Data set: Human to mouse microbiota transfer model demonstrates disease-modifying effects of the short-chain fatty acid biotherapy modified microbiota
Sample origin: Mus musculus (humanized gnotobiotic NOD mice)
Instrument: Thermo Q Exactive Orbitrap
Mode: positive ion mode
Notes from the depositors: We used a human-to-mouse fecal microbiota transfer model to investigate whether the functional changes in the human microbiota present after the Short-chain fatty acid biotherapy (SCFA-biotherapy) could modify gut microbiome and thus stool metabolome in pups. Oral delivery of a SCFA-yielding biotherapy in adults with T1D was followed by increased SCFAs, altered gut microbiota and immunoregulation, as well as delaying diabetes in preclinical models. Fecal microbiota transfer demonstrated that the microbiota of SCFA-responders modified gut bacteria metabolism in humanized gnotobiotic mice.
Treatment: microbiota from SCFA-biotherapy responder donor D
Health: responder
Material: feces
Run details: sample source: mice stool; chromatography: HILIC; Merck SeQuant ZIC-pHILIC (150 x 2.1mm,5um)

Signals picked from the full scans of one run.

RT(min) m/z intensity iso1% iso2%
10.21 381.3118 1.1e6 - -
10.21 574.3569 1.0e6 - -
10.21 168.0772 9.7e5 - -
10.23 294.1196 2.5e6 - -
10.23 279.1710 1.5e6 - -
10.24 328.1610 4.6e6 - -
10.24 283.1287 4.2e6 - -
10.24 275.1971 1.4e6 - -
10.24 454.1940 1.1e6 - -
10.24 423.1880 1.0e6 - -
10.26 199.0914 2.4e6 - -
10.26 113.0479 2.2e6 - -
10.26 291.1556 2.0e6 - -
10.26 222.0880 1.8e6 - -
10.26 350.1826 1.3e6 - -
10.26 387.1919 1.1e6 - -
10.26 299.1605 1.0e6 - -
10.27 112.0605 1.4e6 - -
10.27 285.1210 1.4e6 - -
10.27 561.2888 1.2e6 - -
10.27 433.1936 1.1e6 - -
10.27 353.1723 9.7e5 - -
10.29 213.0873 2.7e6 - -
10.29 566.1589 1.9e6 - -
10.29 541.1567 1.7e6 - -
10.29 366.1407 1.5e6 - -
10.29 799.1722 1.3e6 - -
10.29 542.2573 1.1e6 - -
10.29 536.1965 1.0e6 - -
10.30 630.3825 1.7e6 - -
10.30 296.1498 1.6e6 - -
10.30 447.2172 1.6e6 - -
10.30 572.1511 1.5e6 - -
10.30 199.0717 1.5e6 - -
10.30 224.1283 1.0e6 - -
10.30 112.0642 1.0e6 - -
10.30 401.1134 1.0e6 - -
10.32 453.1604 4.8e6 29 -
10.32 325.1392 3.9e6 - -
10.32 204.0546 3.3e6 - -
10.32 266.1868 3.1e6 - -
10.32 196.0977 2.9e6 - -
10.32 358.1976 2.5e6 - -
10.32 279.1341 2.3e6 - -
10.32 309.1443 1.6e6 - -
10.32 491.2516 1.6e6 - -
10.32 274.0923 1.4e6 - -
10.33 204.0612 3.9e6 - -
10.33 231.0976 2.7e6 - -
10.33 245.1135 2.5e6 - -
10.33 196.0044 1.8e6 - -
10.33 306.1187 1.6e6 - -
10.33 226.1187 1.6e6 - -
10.33 204.1657 1.4e6 - -
10.33 112.0588 1.3e6 - -
10.33 415.1842 1.2e6 - -
10.33 430.1807 1.1e6 - -
10.33 228.1226 1.1e6 - -
10.33 312.1561 1.0e6 - -
10.33 252.1091 1.0e6 - -
10.35 178.0615 4.7e6 - -
10.35 223.0720 4.4e6 - -
10.35 399.0842 1.6e6 - -
10.35 374.1570 1.2e6 - -
10.35 476.3298 1.1e6 - -
10.35 312.1093 1.1e6 - -
10.35 157.0974 1.0e6 - -
10.35 183.0850 1.0e6 - -
10.35 327.0682 1.0e6 - -
10.37 244.1182 3.7e6 - -
10.37 212.1041 1.8e6 - -
10.37 348.1450 1.8e6 - -
10.37 377.1023 1.1e6 - -
10.37 181.0975 1.0e6 - -
10.37 206.0456 1.0e6 - -
10.38 115.0868 4.5e6 - -
10.38 424.2095 1.6e6 - -
10.38 248.1031 1.6e6 - -
10.38 159.1133 1.2e6 - -
10.38 132.0849 1.2e6 - -
10.38 157.0612 1.1e6 - -
10.38 460.2413 1.1e6 - -
10.38 472.2433 1.0e6 - -
10.38 209.1285 9.7e5 - -
10.40 132.1117 2.9e6 - -
10.40 160.5757 2.3e6 - -
10.40 372.1775 1.1e6 - -
10.41 318.1664 3.8e6 - -
10.41 334.1916 3.6e6 - -
10.41 335.1475 1.8e6 - -
10.41 155.0456 1.1e6 - -
10.41 175.0792 9.8e5 - -
10.43 272.1252 2.6e6 - -
10.43 486.3041 2.4e6 - -
10.43 304.1201 2.2e6 - -
10.43 248.1494 1.7e6 - -
10.43 442.2284 1.3e6 - -
10.43 288.1561 1.3e6 - -
10.43 340.1499 1.2e6 - -
10.43 417.2458 1.2e6 - -
10.43 400.7188 1.1e6 - -
10.43 475.1936 1.1e6 - -
10.43 401.1670 1.0e6 - -
10.44 323.1241 2.9e6 - -
10.44 398.2034 1.8e6 - -
10.44 309.1065 1.6e6 - -
10.44 178.1078 1.1e6 - -
10.46 204.1133 4.4e6 - -
10.46 132.1163 3.7e6 - -
10.46 236.1495 1.8e6 - -
10.46 454.2375 1.1e6 - -
10.47 232.1297 4.2e6 - -
10.47 132.1119 3.8e6 - -
10.47 314.1355 2.7e6 - -
10.47 357.1782 1.4e6 - -
10.47 215.1394 1.2e6 - -
10.47 260.1611 1.0e6 - -
10.49 310.1401 2.1e6 - -
10.49 551.1593 1.8e6 - -
10.49 336.1553 1.0e6 - -
10.50 162.1128 4.1e6 - -
10.50 341.1699 3.3e6 - -
10.50 188.1036 2.5e6 - -
10.50 314.1599 1.9e6 - -
10.50 440.2122 1.3e6 - -
10.50 188.1766 1.2e6 - -
10.50 289.1182 1.2e6 - -
10.50 296.1133 1.1e6 - -
10.52 243.6559 3.2e6 - -
10.52 285.1076 3.0e6 - -
10.52 374.2174 2.6e6 - -
10.52 92.1103 2.0e6 - -
10.52 370.1612 1.8e6 - -
10.52 410.2016 1.8e6 - -
10.52 176.0664 1.1e6 - -
10.53 221.0926 2.0e6 - -
10.53 133.0997 1.9e6 - -
10.53 529.1771 1.6e6 - -
10.53 173.1292 1.1e6 - -
10.53 341.1482 1.0e6 - -
10.53 446.2261 1.0e6 - -
10.53 104.0706 9.9e5 - -
10.55 114.0550 2.9e6 - -
10.55 196.0612 2.1e6 - -
10.55 334.1497 1.8e6 - -
10.55 370.2075 1.4e6 - -
10.55 298.1285 1.1e6 - -
10.55 419.2140 1.0e6 - -
10.56 248.0510 3.6e6 - -
10.56 242.0429 2.8e6 - -
10.56 132.0872 2.1e6 - -
10.56 556.1666 1.3e6 - -
10.56 345.2506 1.1e6 - -
10.56 359.1446 1.1e6 - -
10.58 210.0875 4.0e6 - -
10.58 373.2564 3.0e6 - -
10.58 377.2219 1.3e6 - -
10.58 353.1714 1.3e6 - -
10.58 352.1508 1.3e6 - -
10.58 304.1517 1.2e6 - -
10.58 476.3294 1.1e6 - -
10.58 196.6002 1.1e6 - -
10.58 132.1438 9.9e5 - -
10.59 221.1136 3.3e6 - -
10.59 321.1449 3.3e6 - -
10.59 203.0559 3.0e6 - -
10.59 255.1176 2.3e6 - -
10.59 132.0657 2.1e6 - -
10.59 367.1683 1.5e6 - -
10.61 204.0552 4.8e6 - -
10.61 355.2231 3.6e6 - -
10.61 132.0833 2.9e6 - -
10.61 326.1452 2.2e6 - -
10.61 235.1021 1.5e6 - -
10.61 446.2977 1.0e6 - -
10.61 230.0838 9.6e5 - -
10.62 449.2325 5.0e6 17 -
10.62 156.0772 2.4e6 - -
10.62 378.1870 1.7e6 - -
10.62 443.2242 1.3e6 - -
10.62 211.1180 1.1e6 - -
10.62 422.1663 1.1e6 - -
10.62 321.1112 9.8e5 - -
10.62 325.1129 9.6e5 - -
10.64 146.0816 3.4e6 - -
10.64 364.1717 3.3e6 - -
10.64 251.1031 1.6e6 - -
10.64 268.1176 1.5e6 - -
10.64 337.1444 1.3e6 - -
10.64 331.0997 1.2e6 - -
10.64 281.1496 1.0e6 - -
10.65 242.1139 4.2e6 - -
10.65 437.2402 2.4e6 - -
10.65 344.1458 1.6e6 - -
10.65 581.1628 1.3e6 - -
10.65 288.1563 1.1e6 - -
10.67 299.2445 1.3e6 - -
10.67 354.1651 1.3e6 - -
10.67 250.1436 9.8e5 - -
10.68 194.1031 2.4e6 - -
10.68 256.1398 1.4e6 - -
10.68 193.1423 1.1e6 - -
10.68 327.0681 1.1e6 - -
10.68 199.0805 9.6e5 - -
10.70 421.1636 3.7e6 - -
10.70 164.0921 3.0e6 - -
10.70 227.1395 2.2e6 - -
10.70 123.0554 1.9e6 - -
10.70 383.1821 1.3e6 - -
10.70 494.1502 1.3e6 - -
10.70 207.0662 1.0e6 - -
10.70 391.2346 9.9e5 - -
10.71 144.0659 4.6e6 - -
10.71 433.1226 2.4e6 - -
10.71 442.1431 2.2e6 - -
10.71 197.0917 1.8e6 - -
10.71 233.1007 1.3e6 - -
10.71 300.1443 1.2e6 - -
10.71 192.0662 1.1e6 - -
10.73 332.1825 3.5e6 - -
10.73 333.1335 2.1e6 - -
10.73 240.0869 2.1e6 - -
10.73 365.1555 1.5e6 - -
10.73 206.0664 1.1e6 - -
10.74 247.0797 2.6e6 - -
10.74 211.0698 1.6e6 - -
10.74 172.0609 1.2e6 - -
10.74 144.0811 1.1e6 - -
10.74 373.1605 1.1e6 - -
10.74 148.0394 1.1e6 - -
10.74 328.1602 9.8e5 - -
10.76 261.0952 4.7e6 - -
10.76 382.1619 1.9e6 - -
10.76 350.1608 1.7e6 - -
10.76 134.0603 1.6e6 - -
10.76 231.1173 1.3e6 - -
10.76 597.1460 1.1e6 - -
10.76 464.1772 1.0e6 - -
10.76 209.0917 9.6e5 - -
10.77 208.0817 4.3e6 - -
10.77 292.1396 3.1e6 - -
10.77 186.1132 1.6e6 - -
10.77 291.0846 1.5e6 - -
10.77 116.0496 1.2e6 - -
10.77 330.1671 1.2e6 - -
10.77 241.0817 1.0e6 - -
10.77 259.1036 9.7e5 - -
10.79 340.1600 4.1e6 - -
10.79 208.0775 2.9e6 - -
10.79 233.1132 2.2e6 - -
10.79 196.0723 1.9e6 - -
10.79 396.1785 1.3e6 - -
10.79 192.1238 1.3e6 - -
10.80 167.0820 1.7e6 - -
10.80 144.0447 1.3e6 - -
10.80 415.1143 1.2e6 - -
10.80 188.1286 1.2e6 - -
10.80 246.0168 1.2e6 - -
10.80 329.1345 1.2e6 - -
10.80 265.1182 1.0e6 - -
10.80 165.0762 1.0e6 - -
10.82 600.3722 2.0e6 - -
10.82 214.1191 1.7e6 - -
10.82 187.0719 1.5e6 - -
10.82 324.1115 1.5e6 - -
10.82 459.0783 1.4e6 - -
10.82 537.2443 1.2e6 - -
10.83 498.1238 4.0e6 31 -
10.83 159.0633 1.6e6 - -
10.83 284.1610 1.3e6 - -
10.83 266.0888 1.3e6 - -
10.83 376.1720 1.1e6 - -
10.85 252.0248 4.7e6 14 -
10.85 301.0897 3.5e6 - -
10.85 368.1458 2.9e6 - -
10.85 187.0584 2.9e6 - -
10.85 191.0542 2.5e6 - -
10.85 138.0433 1.8e6 - -
10.85 214.0713 1.8e6 - -
10.85 312.1072 1.6e6 - -
10.85 147.0655 1.0e6 - -
10.87 146.0717 2.6e6 - -
10.87 537.1694 1.8e6 - -
10.87 390.1298 1.1e6 - -
10.87 349.1521 1.1e6 - -
10.87 411.1870 1.1e6 - -
10.87 601.3748 9.7e5 - -
10.88 227.1283 2.8e6 - -
10.88 227.0641 2.2e6 - -
10.88 208.0875 1.5e6 - -
10.88 423.2610 9.9e5 - -
10.90 225.0988 4.6e6 - -
10.90 196.1087 3.4e6 - -
10.90 175.0796 2.0e6 - -
10.90 244.1549 1.7e6 - -
10.90 202.1192 1.5e6 - -
10.90 344.1826 1.0e6 - -
10.91 205.0824 4.9e6 - -
10.91 290.0865 4.5e6 - -
10.91 142.0502 2.7e6 - -
10.91 559.1505 2.6e6 - -
10.91 295.1421 2.1e6 - -
10.91 205.1190 1.7e6 - -
10.91 435.2400 1.3e6 - -
10.91 262.0928 1.3e6 - -
10.91 429.1733 1.2e6 - -
10.91 536.1872 9.7e5 - -
10.91 622.3544 9.6e5 - -
10.93 400.1827 4.7e6 - -
10.93 413.2402 1.9e6 - -
10.93 313.0525 1.7e6 - -
10.93 312.1559 1.4e6 - -
10.93 222.0878 1.2e6 - -
10.94 292.0741 2.9e6 - -
10.94 288.1438 1.1e6 - -
10.94 319.1494 1.1e6 - -
10.94 280.1658 1.0e6 - -
10.96 392.2023 1.5e6 - -
10.96 632.3614 1.2e6 - -
10.96 270.1456 1.1e6 - -
10.97 215.1032 1.1e6 - -
10.97 225.1227 1.0e6 - -
10.99 237.0903 1.9e6 - -
10.99 241.1067 1.5e6 - -
10.99 131.0900 1.1e6 - -
10.99 359.1450 9.7e5 - -
11.00 148.0608 4.5e6 - -
11.00 260.1496 3.5e6 - -
11.00 345.2502 2.7e6 - -
11.00 324.1304 2.6e6 - -
11.00 140.0684 1.4e6 - -
11.00 304.1763 1.4e6 - -
11.00 127.0393 1.4e6 - -
11.00 402.1887 1.2e6 - -
11.00 328.1616 1.2e6 - -
11.00 133.1000 1.1e6 - -
11.00 425.2403 1.0e6 - -
11.02 175.0719 3.9e6 - -
11.02 243.1229 3.3e6 - -
11.02 374.2176 2.5e6 - -
11.02 467.2515 1.4e6 - -
11.02 100.0759 1.4e6 - -
11.02 92.1104 1.2e6 - -
11.03 227.1144 4.8e6 - -
11.03 283.0908 2.6e6 - -
11.03 225.1124 2.2e6 - -
11.05 211.1060 4.4e6 - -
11.05 176.1287 3.3e6 - -
11.05 216.0870 2.7e6 - -
11.05 214.1083 2.0e6 - -
11.05 384.1889 2.0e6 - -
11.05 132.0940 1.9e6 - -
11.05 375.2233 1.8e6 - -
11.05 309.1449 1.0e6 - -
11.05 344.1327 9.9e5 - -
11.06 179.1071 1.5e6 - -
11.06 147.0767 1.3e6 - -
11.06 276.1202 1.1e6 - -
11.08 162.0958 4.4e6 - -
11.08 174.1241 2.6e6 - -
11.08 172.0722 1.1e6 - -
11.09 265.1050 2.7e6 - -
11.09 178.0716 2.0e6 - -
11.09 289.0913 1.8e6 - -
11.09 278.0890 1.4e6 - -
11.09 297.1813 1.0e6 - -
11.09 304.1584 9.9e5 - -
11.09 415.2205 9.7e5 - -
11.11 282.1080 2.1e6 - -
11.11 387.1881 1.3e6 - -
11.11 205.0566 1.2e6 - -
11.11 411.1871 1.1e6 - -
11.12 269.1123 4.8e6 - -
11.12 236.0925 2.2e6 - -
11.12 132.1187 1.9e6 - -
11.12 435.2036 1.2e6 - -
11.12 185.0757 1.0e6 - -
11.12 180.1161 9.9e5 - -
11.14 178.1079 2.8e6 - -
11.14 243.0976 2.2e6 - -
11.14 132.0832 1.2e6 - -
11.15 327.1545 1.4e6 - -
11.15 150.0898 9.8e5 - -
11.17 252.0868 3.8e6 - -
11.17 204.0331 3.6e6 - -
11.17 422.2731 1.4e6 - -
11.17 203.1397 1.4e6 - -
11.17 299.1728 1.3e6 - -
11.20 344.1494 2.4e6 - -
11.20 300.1198 1.5e6 - -
11.21 421.7715 1.7e6 - -
11.21 104.1071 1.4e6 - -
11.21 186.0686 1.3e6 - -
11.23 214.0826 2.1e6 - -
11.23 313.1386 1.1e6 - -
11.23 494.1796 1.1e6 - -
11.23 275.1607 1.1e6 - -
11.25 263.1243 3.8e6 - -
11.25 288.2286 2.6e6 - -
11.25 211.0948 2.0e6 - -
